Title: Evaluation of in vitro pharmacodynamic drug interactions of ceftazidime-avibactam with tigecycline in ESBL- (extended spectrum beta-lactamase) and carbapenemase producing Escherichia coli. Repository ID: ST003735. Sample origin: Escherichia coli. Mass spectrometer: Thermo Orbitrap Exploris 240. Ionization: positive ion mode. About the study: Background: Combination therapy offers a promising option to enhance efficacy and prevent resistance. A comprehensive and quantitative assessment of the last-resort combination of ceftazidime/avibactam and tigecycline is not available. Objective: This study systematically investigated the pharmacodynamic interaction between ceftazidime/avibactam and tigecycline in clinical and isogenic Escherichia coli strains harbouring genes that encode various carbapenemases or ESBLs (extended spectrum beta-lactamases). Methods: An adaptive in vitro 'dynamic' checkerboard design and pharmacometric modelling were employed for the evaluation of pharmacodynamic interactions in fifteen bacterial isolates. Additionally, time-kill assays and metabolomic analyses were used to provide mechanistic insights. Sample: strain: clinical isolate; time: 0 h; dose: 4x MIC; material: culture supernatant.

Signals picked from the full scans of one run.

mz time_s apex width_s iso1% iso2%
70.0638 767 1.7e6 7 - -
506.2453 767 9.8e5 5 26 -
487.3234 767 6.0e5 5 - -
84.0806 767 5.8e5 6 - -
226.1549 768 5.1e6 6 11 -
245.1629 768 3.1e6 6 10 5
227.1389 768 6.6e5 27 14 -
407.1957 769 2.3e6 7 16 4
415.2186 769 1.7e6 6 26 -
235.0925 769 1.4e6 10 11 -
303.1120 769 1.2e6 9 15 -
122.5863 769 9.8e5 9 - -
334.2163 769 7.9e5 8 - -
371.2286 769 5.7e5 7 21 -
421.1862 770 2.1e6 6 15 -
262.1395 770 8.1e5 6 19 -
367.1974 771 1.3e6 7 22 -
267.1086 771 1.1e6 9 13 -
532.2834 771 8.4e5 6 20 -
590.7882 771 7.2e5 10 45 -
86.0963 772 4.2e6 32 - -
120.0654 772 3.2e6 45 - -
393.1801 772 6.4e5 6 - -
72.0807 772 2.6e6 10 - -
212.0665 772 6.8e5 7 - -
90.0548 773 3.5e6 18 - -
245.0767 774 1.4e6 6 9 -
411.1509 774 6.7e5 6 17 -
258.1447 774 6.2e5 8 - -
118.0861 775 3.7e6 18 - -
416.7479 775 7.1e5 7 39 -
386.2144 776 2.0e6 6 15 -
374.2145 776 1.4e6 5 13 -
368.2178 776 6.1e5 5 - -
310.1872 777 4.0e6 5 16 -
311.1235 777 2.6e6 6 16 -
156.0766 777 1.7e6 17 - -
221.0767 777 9.6e5 6 - -
176.1158 778 2.2e6 3 - -
278.1530 778 7.8e5 5 - -
285.2031 779 1.6e6 5 - -
364.1348 779 1.0e6 6 - -
175.0882 780 1.3e6 4 12 -
175.1063 780 7.7e5 8 - -
180.1354 781 9.5e5 8 - -
523.3417 782 5.4e6 6 20 -
70.0650 782 4.2e6 13 - -
157.1083 782 2.3e6 6 - -
697.4529 782 2.1e6 5 22 -
130.0973 782 1.9e6 6 7 -
355.2504 782 9.0e5 7 - -
512.2933 782 7.8e5 7 - -
371.2121 782 5.8e5 7 - -
228.4166 782 5.6e5 6 - -
175.1226 783 3.8e6 8 - -
197.1007 783 1.0e6 9 - -
175.1277 783 9.8e5 7 - -
112.0868 783 7.4e5 9 - -
399.2381 784 2.5e6 9 17 -
188.1755 786 4.5e6 6 10 -
90.0548 787 3.6e6 11 - -
118.0861 787 3.6e6 30 - -
285.0844 787 1.6e6 8 10 -
227.1137 787 1.4e6 7 10 -
401.2140 788 1.0e6 6 22 -
201.1107 788 9.0e5 6 17 -
429.2453 788 6.2e5 6 - -
416.1661 789 1.9e6 6 21 -
416.2249 789 8.7e5 11 20 -
245.1688 789 6.5e5 19 29 -
72.0806 790 2.7e6 19 - -
303.1119 791 3.0e6 6 11 -
311.1730 791 1.1e6 6 - -
479.7239 791 8.0e5 7 51 -
372.2238 791 6.5e5 9 37 -
84.0791 791 5.7e5 11 - -
244.1654 792 6.1e6 17 - -
569.7596 792 6.6e5 7 54 -
475.2616 792 5.8e5 6 - -
130.0860 793 5.3e6 3 - -
70.0650 793 3.3e6 12 - -
512.2823 793 1.1e6 9 24 -
256.6449 793 7.1e5 7 - -
131.1290 794 5.3e6 6 6 -
129.1021 794 3.2e6 3 - -
104.0705 794 1.7e6 18 - -
258.1942 795 6.5e5 4 - -
161.1283 795 5.7e5 4 - -
157.1082 796 1.9e6 5 - -
147.0878 796 1.6e6 4 - -
213.0981 796 1.5e6 7 - -
284.1715 796 7.0e5 18 - -
501.3753 796 7.0e5 8 27 -
147.1055 796 6.0e5 7 - -
272.1716 796 1.9e6 17 - -
286.1507 796 6.7e5 7 - -
148.1096 797 5.8e6 9 10 -
346.2082 797 2.4e6 8 19 -
136.1062 797 1.7e6 9 - -
249.0716 797 7.5e5 7 - -
